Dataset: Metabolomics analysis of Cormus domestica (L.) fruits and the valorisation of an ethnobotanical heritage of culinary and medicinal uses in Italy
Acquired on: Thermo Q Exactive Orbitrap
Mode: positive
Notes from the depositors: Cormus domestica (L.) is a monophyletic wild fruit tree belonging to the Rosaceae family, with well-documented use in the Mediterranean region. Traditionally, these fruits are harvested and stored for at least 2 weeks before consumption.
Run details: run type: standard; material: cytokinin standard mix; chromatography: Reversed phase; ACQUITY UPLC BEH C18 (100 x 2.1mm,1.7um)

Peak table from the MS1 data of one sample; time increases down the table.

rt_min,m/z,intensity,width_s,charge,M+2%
13.07,178.0102,6.9e5,12,-,-
13.07,171.0331,6.3e5,7,-,-
13.07,147.0501,6.2e5,46,-,-
13.07,140.0680,3.8e5,5,-,-
13.07,242.8796,1.5e6,10,-,-
13.07,120.0559,4.9e5,26,-,-
13.07,210.0065,4.6e5,3,-,-
13.07,322.9515,4.4e5,3,-,-
13.08,136.9539,1.8e6,15,-,-
13.08,308.8683,1.8e6,11,1,65
13.08,208.0112,1.3e6,11,-,-
13.08,182.0413,1.2e6,11,-,-
13.08,155.0008,7.8e5,13,-,-
13.08,140.9463,7.1e5,8,-,-
13.08,146.0810,4.8e5,4,-,-
13.08,152.9505,1.6e6,12,-,-
13.08,163.0274,1.6e6,15,-,-
13.08,208.9396,1.5e6,13,-,-
13.08,235.0849,1.4e6,11,-,-
13.08,159.9900,1.3e6,13,-,-
13.08,124.9722,1.0e6,14,-,-
13.08,89.9608,1.0e6,9,-,-
13.08,338.8973,8.4e5,12,-,-
13.08,464.7905,8.4e5,9,-,-
13.08,119.9804,8.3e5,9,-,-
13.08,212.9352,6.2e5,14,-,-
13.08,254.9325,6.2e5,11,-,-
13.08,106.9635,6.2e5,13,-,-
13.08,400.8679,6.1e5,5,-,-
13.08,144.9536,5.8e5,2,-,-
13.08,161.9856,5.1e5,2,-,-
13.09,316.8838,1.6e6,70,-,-
13.09,428.8293,1.1e6,6,-,-
13.09,138.9892,1.1e6,11,-,-
13.09,135.9997,1.0e6,9,-,-
13.09,95.9544,8.4e5,13,-,-
13.09,288.9558,8.2e5,12,-,-
13.09,320.8540,7.6e5,5,-,-
13.09,112.9750,6.6e5,10,-,-
13.09,185.0311,5.9e5,8,-,-
13.09,106.9995,5.4e5,7,-,-
13.09,386.8427,5.1e5,4,-,-
13.09,424.8343,1.1e6,7,-,-
13.09,210.9365,9.2e5,11,-,-
13.09,292.9162,7.0e5,9,-,-
13.09,217.0743,7.0e5,13,-,-
13.09,305.8738,6.8e5,4,-,-
13.09,384.8459,5.7e5,3,-,-
13.09,137.9525,5.7e5,6,-,-
13.10,151.0079,2.5e6,15,-,-
13.10,143.9966,2.3e6,11,-,-
13.10,240.8806,2.2e6,9,-,-
13.10,288.9894,2.2e6,11,-,-
13.10,209.0003,1.8e6,11,-,-
13.10,337.8999,1.4e6,8,3,-
13.10,279.9105,1.3e6,7,-,-
13.10,174.9673,1.3e6,4,-,-
13.10,290.9863,1.3e6,12,-,-
13.10,186.9941,1.2e6,10,-,-
13.10,426.8311,1.2e6,8,-,-
13.10,286.9588,1.1e6,12,-,-
13.10,462.7923,9.3e5,7,-,-
13.10,460.7957,8.3e5,8,-,-
13.10,203.9714,6.7e5,10,-,-
13.10,97.9514,6.6e5,4,-,-
13.10,318.8556,6.6e5,7,-,-
13.10,136.0041,6.0e5,11,-,-
13.10,317.9118,5.4e5,6,-,-
13.10,168.0259,4.6e5,3,-,-
13.10,204.9691,2.7e6,12,-,-
13.10,170.9777,1.3e6,12,-,-
13.10,300.8690,1.3e6,9,-,-
13.10,190.0384,1.1e6,11,-,-
13.10,152.0082,1.0e6,7,-,-
13.10,305.9347,1.0e6,10,-,-
13.10,201.0060,9.9e5,10,-,-
13.10,281.9073,8.4e5,8,-,-
13.10,267.0386,8.1e5,12,-,-
13.10,416.3731,7.0e5,7,-,-
13.10,404.7921,4.9e5,2,-,-
13.11,168.9472,2.8e6,11,-,-
13.11,118.9636,1.8e6,15,-,-
13.11,256.8944,1.4e6,8,-,-
13.11,190.9894,1.4e6,9,-,-
13.11,110.9228,1.3e6,11,-,-
13.11,190.9792,1.3e6,11,-,-
13.11,335.9035,1.1e6,9,-,-
13.11,362.8639,9.2e5,8,-,-
13.11,85.9628,7.4e5,15,-,-
13.11,297.8748,5.9e5,7,-,-
13.11,193.0084,5.4e5,3,-,-
13.11,214.9886,4.9e5,2,-,-
13.11,466.7879,4.8e5,3,-,-
13.11,132.9826,2.8e6,15,-,-
13.11,108.9259,2.2e6,12,-,-
13.11,128.9887,2.1e6,11,-,-
13.11,179.9779,1.5e6,14,-,-
13.11,167.9630,1.4e6,11,-,-
13.11,339.8984,1.2e6,8,-,-
13.11,112.9215,8.0e5,12,-,-
